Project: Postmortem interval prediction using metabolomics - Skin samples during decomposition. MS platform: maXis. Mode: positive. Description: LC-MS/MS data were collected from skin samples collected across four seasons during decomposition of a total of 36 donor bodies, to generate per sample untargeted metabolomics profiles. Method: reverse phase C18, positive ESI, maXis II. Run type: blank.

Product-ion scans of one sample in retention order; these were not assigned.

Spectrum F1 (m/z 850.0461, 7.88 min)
113.054=0.27;228.904=0.32;231.991=0.16;241.145=0.13;248.036=0.13;
304.080=0.22;324.116=0.14;337.103=0.55;338.111=0.20;365.103=0.14;
365.132=0.16;366.140=0.13;381.005=0.22;451.916=0.22;461.954=0.17;
469.946=0.13;470.177=0.24;543.964=0.19;547.839=0.14;635.840=0.15;
655.988=0.17;675.949=0.13;675.978=0.16;807.798=0.18;807.899=0.27;
807.956=0.79;807.995=1.00;809.018=0.18

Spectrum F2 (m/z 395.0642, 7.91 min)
150.022=0.10;255.054=0.12;271.163=0.09;337.108=1.00;338.084=0.11;
338.113=0.14;353.242=0.16;353.267=0.11;379.185=0.03

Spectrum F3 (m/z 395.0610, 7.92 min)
149.062=0.09;185.074=0.12;294.215=0.08;337.061=0.24;337.102=1.00;
338.116=0.40;339.112=0.13;353.651=0.05;370.207=0.11;372.192=0.12;
377.287=0.11;392.311=0.08;393.196=0.13;393.269=0.12;393.318=0.07;
393.421=0.08

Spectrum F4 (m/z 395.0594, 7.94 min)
270.175=0.04;337.045=0.21;337.099=1.00;338.102=0.33;339.124=0.13;
377.257=0.20;393.163=0.23;393.306=0.11

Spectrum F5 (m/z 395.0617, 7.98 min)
159.988=0.08;179.048=0.26;335.903=0.15;337.003=0.22;337.041=0.22;
337.097=1.00;338.111=0.36;339.048=0.22;354.996=0.10;378.325=0.13;
383.357=0.05;393.280=0.22

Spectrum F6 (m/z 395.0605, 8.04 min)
174.142=0.12;213.001=0.09;213.132=0.11;223.174=0.14;234.082=0.11;
237.145=0.10;239.116=0.13;292.161=0.11;313.140=0.09;336.274=0.03;
337.053=0.08;337.099=1.00;337.191=0.06;337.650=0.04;338.031=0.07;
338.098=0.22;338.162=0.08;339.100=0.06;377.337=0.08;379.287=0.09;
393.245=0.08

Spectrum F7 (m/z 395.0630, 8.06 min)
175.130=0.12;195.125=0.08;300.278=0.07;337.022=0.09;337.102=1.00;
338.083=0.14;338.113=0.19;379.303=0.07;393.290=0.16

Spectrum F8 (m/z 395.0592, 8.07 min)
81.946=0.10;82.946=0.10;109.089=0.15;238.097=0.10;290.986=0.04;
337.004=0.08;337.107=1.00;338.106=0.12;344.128=0.05;358.198=0.04;
377.328=0.12;393.249=0.09;393.281=0.10

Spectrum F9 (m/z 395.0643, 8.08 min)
133.093=0.33;172.113=0.35;185.131=0.23;208.884=0.17;337.107=1.00;
337.384=0.10;338.117=0.20;377.320=0.41;393.233=0.20

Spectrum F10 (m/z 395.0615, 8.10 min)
177.996=0.12;243.007=0.05;309.202=0.11;336.199=0.10;337.008=0.12;
337.109=1.00;338.107=0.21;350.177=0.07;353.253=0.08;393.108=0.04;
393.320=0.07

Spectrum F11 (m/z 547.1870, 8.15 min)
233.076=0.14;235.038=0.05;305.154=0.09;336.986=0.08;337.058=0.31;
337.107=1.00;337.203=0.08;338.109=0.30;339.099=0.06;341.793=0.08;
527.013=0.08;545.272=0.04

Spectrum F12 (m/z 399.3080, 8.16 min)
82.950=0.05;149.053=0.20;325.219=0.14;337.100=0.29;338.108=0.12;
351.112=0.20;399.308=1.00
